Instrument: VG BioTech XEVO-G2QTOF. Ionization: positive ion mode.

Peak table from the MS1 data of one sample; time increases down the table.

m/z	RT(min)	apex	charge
130.049	9.85	2.4e2	-
149.934	9.85	1.3e2	-
113.016	9.85	3.1e2	-
110.524	9.86	2.5e2	-
195.994	9.86	2.3e2	-
85.076	9.86	1.2e2	-
109.022	9.86	2.8e2	-
282.907	9.86	2.7e2	-
160.095	9.86	1.6e2	-
283.270	9.86	1.8e2	-
297.245	9.86	1.6e2	-
168.000	9.86	1.6e2	-
158.957	9.87	1.9e2	-
163.039	9.87	1.6e2	-
101.070	9.87	1.1e2	-
142.123	9.87	2.1e2	-
188.961	9.87	1.8e2	-
283.264	9.87	1.2e2	-
94.043	9.88	2.0e2	-
91.504	9.88	2.4e2	-
185.989	9.88	1.4e2	-
89.503	9.88	3.0e2	-
241.880	9.89	1.4e2	-
158.966	9.89	1.3e2	-
99.511	9.89	1.1e2	-
160.987	9.89	1.4e2	-
163.043	9.89	1.3e2	-
281.246	9.90	1.2e2	-
186.976	9.90	2.4e2	-
156.990	9.90	1.5e2	-
131.533	9.91	2.4e2	-
182.963	9.91	1.8e2	-
149.931	9.91	1.7e2	-
176.091	9.91	1.5e2	-
188.957	9.91	1.4e2	-
186.986	9.91	2.8e2	-
147.933	9.92	1.4e2	-
90.502	9.92	2.4e2	-
109.023	9.95	2.1e2	-
140.997	9.96	2.5e2	-
101.068	9.96	1.3e2	-
160.098	9.96	1.2e2	-
148.061	9.96	1.8e2	-
91.508	9.97	1.4e2	-
279.229	9.97	1.3e2	-
156.987	9.97	2.2e2	-
99.512	9.97	1.3e2	-
140.994	9.98	2.0e2	-
130.050	9.98	1.8e2	-
98.512	9.98	1.3e2	-
282.910	9.98	2.1e2	-
148.057	9.98	1.3e2	-
113.017	9.98	3.6e2	-
90.501	9.98	2.1e2	-
186.985	9.98	2.0e2	-
241.884	9.98	2.0e2	-
188.961	9.98	1.6e2	-
112.523	9.98	1.4e2	-
140.950	9.98	1.2e2	-
195.991	9.99	1.7e2	-
163.041	9.99	1.4e2	-
178.990	9.99	1.3e2	-
110.518	9.99	2.5e2	-
255.229	9.99	2.4e2	-
176.095	9.99	1.3e2	-
449.109	9.99	1.2e2	-
131.536	9.99	1.1e2	-
149.987	9.99	1.1e2	-
141.958	10.00	3.2e2	-
167.997	10.00	1.5e2	-
90.006	10.00	1.3e2	-
114.016	10.00	1.7e2	-
176.088	10.00	1.4e2	-
153.129	10.00	1.2e2	-
241.879	10.01	1.7e2	-
182.960	10.01	1.7e2	-
110.521	10.01	3.1e2	-
109.521	10.01	1.2e2	-
255.232	10.02	2.7e2	-
279.232	10.02	1.2e2	-
255.225	10.02	1.2e2	-
167.995	10.02	1.2e2	-
101.070	10.02	1.0e2	-
149.928	10.02	1.4e2	-
188.981	10.03	1.2e2	-
140.992	10.03	1.9e2	-
132.528	10.03	1.5e2	-
149.932	10.03	1.1e2	-
186.977	10.04	3.0e2	-
148.062	10.04	1.3e2	-
85.078	10.04	1.3e2	-
195.994	10.04	2.7e2	-
284.913	10.04	1.8e2	-
223.990	10.05	2.9e2	-
91.503	10.05	2.8e2	-
131.532	10.05	2.5e2	-
281.248	10.05	2.5e2	-
224.167	10.05	1.5e2	-
188.962	10.05	1.5e2	-
147.928	10.05	1.2e2	-
317.115	10.06	1.6e2	-
283.256	10.06	1.3e2	-
171.147	10.06	1.1e2	-
282.906	10.07	2.5e2	-
165.981	10.07	1.8e2	-
113.014	10.07	1.8e2	-
167.998	10.07	1.2e2	-
99.511	10.07	1.1e2	-
188.959	10.07	1.4e2	-
148.063	10.08	1.6e2	-
141.986	10.08	1.3e2	-
148.058	10.09	1.0e2	-
112.519	10.09	4.0e2	-
142.122	10.09	2.2e2	-
158.984	10.09	1.0e2	-
154.993	10.12	3.7e2	-
205.084	10.12	1.7e2	-
223.994	10.12	1.4e2	-
279.160	10.12	3.6e2	-
182.957	10.12	1.4e2	-
176.092	10.13	2.0e2	-
94.044	10.13	1.7e2	-
149.932	10.13	1.5e2	-
279.225	10.13	1.3e2	-
131.534	10.14	2.6e2	-
154.965	10.14	1.2e2	-
156.991	10.14	2.2e2	-
90.509	10.14	2.0e2	-
126.973	10.14	1.5e2	-
160.098	10.14	1.1e2	-
101.071	10.14	1.0e2	-
140.993	10.15	2.5e2	-
282.909	10.15	2.0e2	-
190.957	10.15	1.6e2	-
195.992	10.15	2.2e2	-
154.990	10.16	3.2e2	-
186.956	10.16	1.7e2	-
141.979	10.16	1.7e2	-
148.057	10.16	2.5e2	-
182.961	10.16	2.1e2	-
109.021	10.16	1.4e2	-
109.524	10.16	1.1e2	-
131.531	10.16	2.8e2	-
154.989	10.16	2.5e2	-
130.048	10.16	1.9e2	-
282.916	10.16	1.3e2	-
149.019	10.17	1.4e2	-
132.531	10.17	1.3e2	-
188.961	10.17	1.2e2	-
281.243	10.17	1.5e2	-
109.520	10.18	1.2e2	-
142.993	10.18	1.1e2	-
110.521	10.18	2.7e2	-
188.956	10.18	2.2e2	-
282.909	10.18	1.5e2	-
149.026	10.19	1.6e2	-
126.970	10.19	1.2e2	-
141.986	10.19	1.9e2	-
114.015	10.19	1.1e2	-
90.510	10.20	2.9e2	-
109.524	10.20	1.3e2	-
186.978	10.20	3.3e2	-
183.987	10.20	1.2e2	-
149.986	10.20	1.1e2	-
283.262	10.21	3.9e2	-
142.125	10.21	2.7e2	-
141.982	10.21	2.6e2	-
284.907	10.21	2.2e2	-
163.041	10.21	2.1e2	-
154.968	10.21	1.2e2	-
282.905	10.21	1.9e2	1
131.533	10.21	2.1e2	-
113.963	10.21	1.8e2	-
297.235	10.21	1.6e2	-
101.069	10.21	1.3e2	-
113.013	10.22	1.8e2	-
284.914	10.22	1.4e2	-
114.018	10.22	1.2e2	-
174.960	10.22	1.1e2	-
186.981	10.22	3.5e2	-
223.989	10.22	3.2e2	-
147.930	10.22	2.0e2	-
190.957	10.22	1.6e2	-
112.520	10.23	2.6e2	-
188.978	10.23	1.1e2	-
91.503	10.23	3.8e2	-
186.955	10.23	1.4e2	-
156.993	10.23	1.3e2	-
141.955	10.23	1.1e2	-
241.885	10.23	2.0e2	-
282.908	10.23	2.0e2	-
85.076	10.23	1.5e2	-
172.957	10.23	1.1e2	-
109.519	10.24	1.5e2	-
190.953	10.24	1.5e2	-
89.510	10.24	1.5e2	-
267.269	10.24	1.2e2	-
178.989	10.24	1.2e2	-
109.024	10.25	2.0e2	-
167.999	10.25	1.8e2	-
149.931	10.25	1.7e2	-
284.907	10.25	1.1e2	-
102.127	10.25	1.1e2	-
142.122	10.25	2.1e2	-
101.072	10.25	1.5e2	-
140.995	10.25	2.5e2	-
165.980	10.25	1.8e2	-
255.228	10.25	1.2e2	-
160.100	10.26	1.6e2	-
158.958	10.30	1.8e2	-
187.984	10.30	1.1e2	-
149.022	10.30	1.2e2	-
284.267	10.31	1.3e2	-
268.085	10.31	2.1e2	-
188.960	10.31	1.2e2	-
131.534	10.32	2.4e2	-
148.063	10.32	1.5e2	-
282.905	10.32	1.2e2	-
171.148	10.32	1.1e2	-
154.967	10.32	1.4e2	-
224.993	10.32	1.3e2	-
109.520	10.33	1.4e2	-
251.138	10.33	1.2e2	-
165.981	10.33	1.5e2	-
151.033	10.33	1.3e2	-
182.962	10.34	2.3e2	-
158.961	10.34	2.2e2	-
142.991	10.34	1.5e2	-
149.987	10.34	1.2e2	-
178.993	10.34	1.3e2	-
98.512	10.34	1.1e2	-
163.039	10.35	2.4e2	-
167.998	10.35	1.9e2	-
109.524	10.35	1.2e2	-
112.519	10.36	3.5e2	-
154.991	10.36	2.8e2	-
182.991	10.36	2.6e2	-
188.956	10.36	1.6e2	-
284.913	10.36	1.5e2	-
195.998	10.36	1.8e2	-
126.973	10.36	1.7e2	-
140.992	10.36	1.7e2	-
94.045	10.36	1.7e2	-
176.092	10.36	1.5e2	-
251.136	10.37	1.3e2	-
224.167	10.37	1.2e2	-
158.957	10.37	1.4e2	-
141.958	10.38	2.4e2	-
176.088	10.38	2.9e2	-
160.094	10.38	1.0e2	-
147.932	10.38	1.3e2	-
188.962	10.38	1.2e2	-
167.991	10.38	1.1e2	-
113.022	10.39	1.5e2	-
91.504	10.39	3.2e2	-
281.254	10.39	1.6e2	-
284.266	10.39	1.3e2	-
147.076	10.39	1.0e2	-
151.036	10.39	1.3e2	-
195.988	10.39	1.3e2	-
185.987	10.39	1.1e2	-
153.122	10.40	1.2e2	-
90.005	10.40	1.5e2	-
190.958	10.40	1.3e2	-
186.982	10.41	3.5e2	-
154.987	10.41	2.0e2	-
98.510	10.41	1.4e2	-
172.955	10.41	1.1e2	-
186.952	10.41	1.8e2	-
109.520	10.41	1.7e2	-
85.075	10.41	1.2e2	-
241.882	10.42	1.8e2	-
188.957	10.42	1.3e2	-
109.022	10.42	2.0e2	-
228.232	10.42	1.7e2	-
190.952	10.42	1.7e2	-
156.986	10.43	1.2e2	-
130.052	10.43	1.6e2	-
284.904	10.43	1.4e2	-
174.952	10.43	1.2e2	-
131.531	10.43	2.8e2	-
91.504	10.46	3.1e2	-
130.046	10.46	2.5e2	-
141.959	10.46	2.3e2	-
165.981	10.46	2.0e2	-
284.916	10.46	1.8e2	-
148.064	10.46	1.6e2	-
195.998	10.46	1.5e2	-
195.989	10.46	1.2e2	-
223.988	10.47	3.6e2	-
301.213	10.47	3.2e2	-
147.932	10.47	1.8e2	-
98.512	10.47	1.6e2	-
156.989	10.48	2.3e2	-
140.997	10.48	2.1e2	-
147.930	10.48	1.5e2	-
113.965	10.48	1.1e2	-
182.966	10.48	1.9e2	-
109.525	10.48	1.3e2	-
158.961	10.49	3.6e2	-
178.989	10.49	1.7e2	-
168.002	10.49	1.2e2	-
354.401	10.49	1.1e2	-
182.981	10.49	3.6e2	-
188.961	10.49	1.9e2	-
281.247	10.49	1.9e2	-
114.014	10.49	1.1e2	-
126.972	10.50	1.9e2	-
449.111	10.50	1.7e2	-
241.886	10.50	1.7e2	-
113.962	10.50	1.5e2	-
160.985	10.50	1.3e2	-
255.206	10.50	1.5e2	-
186.950	10.50	1.0e2	-
148.057	10.50	2.3e2	-
241.877	10.50	1.5e2	-
154.973	10.50	1.1e2	-
301.218	10.51	2.4e2	-
90.500	10.51	1.7e2	-
91.499	10.51	1.3e2	-
142.991	10.51	1.2e2	-
154.991	10.51	3.5e2	-
172.955	10.51	1.4e2	-
130.051	10.52	2.3e2	-
195.990	10.52	2.0e2	-
141.988	10.52	1.1e2	-
165.979	10.52	1.7e2	-
190.962	10.52	1.2e2	-
158.958	10.52	2.8e2	-
284.906	10.52	1.6e2	-
140.993	10.52	1.5e2	-
281.241	10.52	1.3e2	-
142.993	10.52	1.1e2	-
186.961	10.53	1.4e2	-
131.532	10.53	2.7e2	-
163.037	10.53	1.7e2	-
171.148	10.53	1.3e2	-
154.987	10.54	4.0e2	-
113.014	10.54	2.8e2	-
156.988	10.54	2.1e2	-
140.997	10.54	2.0e2	-
255.233	10.54	1.3e2	-
109.523	10.55	2.2e2	-
188.953	10.55	1.7e2	-
131.535	10.55	2.9e2	-
149.985	10.55	1.1e2	-
91.504	10.56	2.8e2	-
267.269	10.56	2.4e2	-
190.955	10.56	2.0e2	-
284.268	10.56	1.6e2	-
186.981	10.56	3.6e2	-
109.520	10.56	1.2e2	-
99.512	10.56	1.1e2	-
153.957	10.57	1.5e2	-
283.260	10.57	4.0e2	-
140.993	10.57	1.5e2	-
132.528	10.57	1.3e2	-
153.130	10.57	1.1e2	-
267.264	10.58	2.3e2	-
163.042	10.58	1.4e2	-
89.009	10.58	1.3e2	-
126.971	10.58	1.1e2	-
223.985	10.58	3.8e2	-
283.270	10.58	3.5e2	-
174.954	10.58	1.9e2	-
241.877	10.58	1.3e2	-
147.927	10.58	1.2e2	-
101.069	10.59	1.5e2	-
110.521	10.59	3.9e2	-
91.502	10.59	2.5e2	-
142.988	10.59	1.5e2	-
149.024	10.59	1.3e2	-
109.023	10.60	1.5e2	-
112.519	10.60	3.1e2	-
281.249	10.60	1.2e2	-
113.017	10.60	3.3e2	-
186.978	10.60	2.8e2	-
141.983	10.60	2.2e2	-
137.962	10.61	1.1e2	-
190.958	10.61	1.9e2	-
132.531	10.61	1.8e2	-
149.989	10.61	1.1e2	-
88.510	10.61	1.1e2	-
94.044	10.61	1.1e2	-
149.025	10.61	1.1e2	-
172.953	10.62	2.2e2	-
156.987	10.62	1.4e2	-
165.984	10.64	2.0e2	-
183.988	10.64	1.6e2	-
98.512	10.64	1.2e2	-
267.265	10.65	2.5e2	-
224.992	10.65	1.5e2	-
255.235	10.65	1.7e2	-
182.966	10.66	3.0e2	-
147.931	10.66	1.3e2	-
176.089	10.66	1.2e2	-
160.982	10.66	1.1e2	-
141.978	10.66	1.5e2	-
113.966	10.66	1.5e2	-
178.990	10.66	1.5e2	-
